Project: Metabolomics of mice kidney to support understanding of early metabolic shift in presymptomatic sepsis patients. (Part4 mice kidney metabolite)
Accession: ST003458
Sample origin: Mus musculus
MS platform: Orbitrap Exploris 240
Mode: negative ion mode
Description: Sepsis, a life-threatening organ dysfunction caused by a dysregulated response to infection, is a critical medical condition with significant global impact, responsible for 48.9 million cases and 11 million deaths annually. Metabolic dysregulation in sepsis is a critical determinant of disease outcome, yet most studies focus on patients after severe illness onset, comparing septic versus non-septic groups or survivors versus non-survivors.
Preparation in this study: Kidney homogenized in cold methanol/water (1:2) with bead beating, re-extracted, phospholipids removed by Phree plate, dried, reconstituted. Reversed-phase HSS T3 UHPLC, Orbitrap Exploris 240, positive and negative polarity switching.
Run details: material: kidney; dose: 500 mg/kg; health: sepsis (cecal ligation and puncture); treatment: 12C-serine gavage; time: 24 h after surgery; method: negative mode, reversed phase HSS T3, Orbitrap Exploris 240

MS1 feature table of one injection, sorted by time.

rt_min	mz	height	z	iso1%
6.09	423.037	1.0e5	-	-
6.09	212.002	1.0e5	-	-
6.09	238.076	9.5e4	-	-
6.09	770.417	6.9e4	-	-
6.09	359.193	6.5e4	-	-
6.09	413.008	6.3e4	-	-
6.09	378.039	6.0e4	-	-
6.09	402.979	5.1e4	-	-
6.10	445.054	1.9e5	-	-
6.10	302.172	1.8e5	-	-
6.10	428.252	7.2e4	-	-
6.10	684.332	5.6e4	-	-
6.10	318.149	5.5e4	-	-
6.11	204.030	4.1e5	1	9
6.11	330.204	4.0e5	1	16
6.11	364.049	3.9e5	1	15
6.11	354.021	3.1e5	-	-
6.11	356.017	1.7e5	-	-
6.11	269.067	1.5e5	-	-
6.11	548.207	8.6e4	-	-
6.11	387.188	7.0e4	-	-
6.11	119.908	6.9e4	-	-
6.11	444.196	6.4e4	-	-
6.12	320.162	1.6e5	-	-
6.12	357.251	1.4e5	-	-
6.12	599.316	1.2e5	-	-
6.12	288.157	1.1e5	-	-
6.12	674.343	1.0e5	-	-
6.12	485.147	9.5e4	-	-
6.12	315.117	7.4e4	-	-
6.12	475.118	7.1e4	-	-
6.12	580.180	5.7e4	-	-
6.12	201.125	5.2e4	-	-
6.14	406.050	2.5e5	-	-
6.14	396.021	2.0e5	-	-
6.14	300.989	1.6e5	-	-
6.14	245.963	1.4e5	-	-
6.14	255.991	1.4e5	-	-
6.14	385.993	1.3e5	-	-
6.14	112.077	1.3e5	-	-
